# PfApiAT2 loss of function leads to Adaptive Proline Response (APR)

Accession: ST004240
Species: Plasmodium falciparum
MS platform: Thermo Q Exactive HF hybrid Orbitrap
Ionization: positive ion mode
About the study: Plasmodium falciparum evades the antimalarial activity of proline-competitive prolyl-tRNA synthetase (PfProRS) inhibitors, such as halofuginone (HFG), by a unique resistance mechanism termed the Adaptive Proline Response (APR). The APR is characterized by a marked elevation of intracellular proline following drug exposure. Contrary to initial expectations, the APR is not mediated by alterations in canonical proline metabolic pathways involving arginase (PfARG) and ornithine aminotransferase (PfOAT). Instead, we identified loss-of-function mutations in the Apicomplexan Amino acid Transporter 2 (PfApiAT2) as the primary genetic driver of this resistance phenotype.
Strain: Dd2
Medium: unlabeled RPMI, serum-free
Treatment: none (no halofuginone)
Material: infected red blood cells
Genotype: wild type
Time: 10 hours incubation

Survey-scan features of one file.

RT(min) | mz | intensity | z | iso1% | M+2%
11.14 | 146.165 | 1.2e8 | 1 | 8 | -
11.15 | 74.096 | 2.1e6 | - | - | -
11.19 | 74.096 | 2.0e6 | - | - | -
11.23 | 242.641 | 6.8e6 | - | - | -
11.23 | 130.159 | 6.1e6 | - | - | -
11.23 | 112.112 | 2.7e6 | - | - | -
11.27 | 72.081 | 2.5e6 | - | - | -
11.30 | 367.138 | 5.9e6 | 1 | 11 | 3
11.32 | 112.112 | 2.1e6 | - | - | -
11.33 | 184.073 | 2.5e8 | 1 | 5 | -
11.33 | 206.055 | 1.4e7 | - | - | -
11.33 | 130.159 | 6.0e6 | - | - | -
11.33 | 389.120 | 2.2e6 | 1 | 12 | -
11.39 | 72.081 | 2.2e6 | - | - | -
11.39 | 112.112 | 2.2e6 | - | - | -
11.43 | 74.096 | 2.0e6 | - | - | -
11.47 | 189.159 | 5.3e7 | 1 | 10 | -
11.47 | 112.112 | 2.1e6 | - | - | -
11.51 | 72.081 | 2.2e6 | - | - | -
11.52 | 74.096 | 2.2e6 | - | - | -
11.52 | 112.112 | 2.2e6 | - | - | -
11.59 | 74.096 | 2.0e6 | - | - | -
11.59 | 214.089 | 5.8e7 | - | - | -
11.59 | 158.027 | 8.1e6 | - | - | -
11.61 | 147.168 | 5.7e6 | - | - | -
11.62 | 74.096 | 2.1e6 | - | - | -
11.62 | 72.081 | 2.1e6 | - | - | -
11.64 | 74.096 | 2.1e6 | - | - | -
11.65 | 147.168 | 6.9e6 | - | - | -
11.65 | 112.112 | 1.9e6 | - | - | -
11.68 | 179.128 | 1.9e7 | 2 | 19 | -
11.70 | 357.249 | 8.9e6 | - | - | -
11.73 | 72.081 | 2.3e6 | - | - | -
11.74 | 74.096 | 2.0e6 | - | - | -
11.80 | 74.096 | 1.9e6 | - | - | -
11.81 | 147.168 | 5.0e6 | - | - | -
11.85 | 146.165 | 7.8e7 | - | - | -
11.85 | 74.096 | 2.2e6 | - | - | -
11.88 | 74.096 | 2.2e6 | - | - | -
11.90 | 74.096 | 2.1e6 | - | - | -
11.92 | 74.096 | 1.9e6 | - | - | -
11.94 | 74.096 | 2.2e6 | - | - | -
11.95 | 147.168 | 6.1e6 | - | - | -
11.95 | 185.128 | 5.4e6 | - | - | -
11.95 | 369.249 | 2.8e6 | 1 | 17 | -
11.95 | 198.185 | 2.6e6 | - | - | -
12.01 | 74.096 | 2.2e6 | - | - | -
12.13 | 74.096 | 2.4e6 | - | - | -
12.18 | 74.096 | 2.2e6 | - | - | -
12.23 | 146.165 | 6.2e7 | - | - | -
12.23 | 163.133 | 2.1e6 | 1 | 10 | -
12.34 | 158.027 | 7.6e6 | - | - | -
12.34 | 216.085 | 2.6e6 | - | - | -
12.35 | 146.165 | 6.0e7 | - | - | -
12.35 | 74.096 | 2.3e6 | - | - | -
12.38 | 74.096 | 2.2e6 | - | - | -
12.46 | 74.096 | 2.3e6 | - | - | -
12.49 | 147.168 | 3.4e6 | - | - | -
12.52 | 74.096 | 2.2e6 | - | - | -
12.54 | 74.096 | 2.5e6 | - | - | -
12.60 | 74.096 | 2.3e6 | - | - | -
12.60 | 163.133 | 2.0e6 | - | - | -
12.60 | 146.165 | 5.6e7 | - | - | -
12.60 | 130.159 | 8.4e6 | - | - | -
12.61 | 146.165 | 5.1e7 | - | - | -
12.65 | 74.096 | 2.2e6 | - | - | -
12.68 | 74.096 | 2.0e6 | - | - | -
12.73 | 129.139 | 4.5e6 | - | - | -
12.73 | 74.096 | 2.1e6 | - | - | -
12.76 | 74.096 | 2.1e6 | - | - | -
12.92 | 74.096 | 2.2e6 | - | - | -
12.94 | 146.165 | 4.9e7 | - | - | -
13.06 | 74.096 | 2.2e6 | - | - | -
13.07 | 74.096 | 2.3e6 | - | - | -
13.07 | 163.133 | 2.0e6 | - | - | -
13.10 | 147.168 | 3.0e6 | - | - | -
13.12 | 74.096 | 2.0e6 | - | - | -
13.12 | 215.093 | 6.0e6 | - | - | -
13.23 | 74.096 | 2.1e6 | - | - | -
13.26 | 146.165 | 4.6e7 | 1 | 0 | -
13.26 | 130.159 | 9.1e6 | - | - | -
13.31 | 74.096 | 2.3e6 | - | - | -
13.44 | 74.096 | 2.2e6 | - | - | -
13.45 | 158.027 | 7.5e6 | - | - | -
13.51 | 74.096 | 2.4e6 | - | - | -
13.56 | 74.096 | 2.2e6 | - | - | -
13.60 | 202.216 | 2.7e6 | - | - | -
13.61 | 74.096 | 2.1e6 | - | - | -
13.66 | 186.221 | 1.0e8 | 1 | 13 | 1
13.90 | 721.381 | 2.8e6 | - | - | -
13.92 | 797.051 | 4.8e6 | - | - | -
13.93 | 797.367 | 2.0e6 | - | - | -
13.93 | 757.198 | 3.4e6 | - | - | -
13.94 | 797.104 | 4.2e6 | - | - | -
13.94 | 757.098 | 2.0e6 | - | - | -
13.95 | 797.314 | 2.1e6 | 1 | 16 | -
13.95 | 797.209 | 4.1e6 | - | - | -
13.95 | 796.998 | 3.7e6 | - | - | -
13.96 | 796.946 | 3.2e6 | - | - | -
13.96 | 757.399 | 3.6e6 | - | - | -
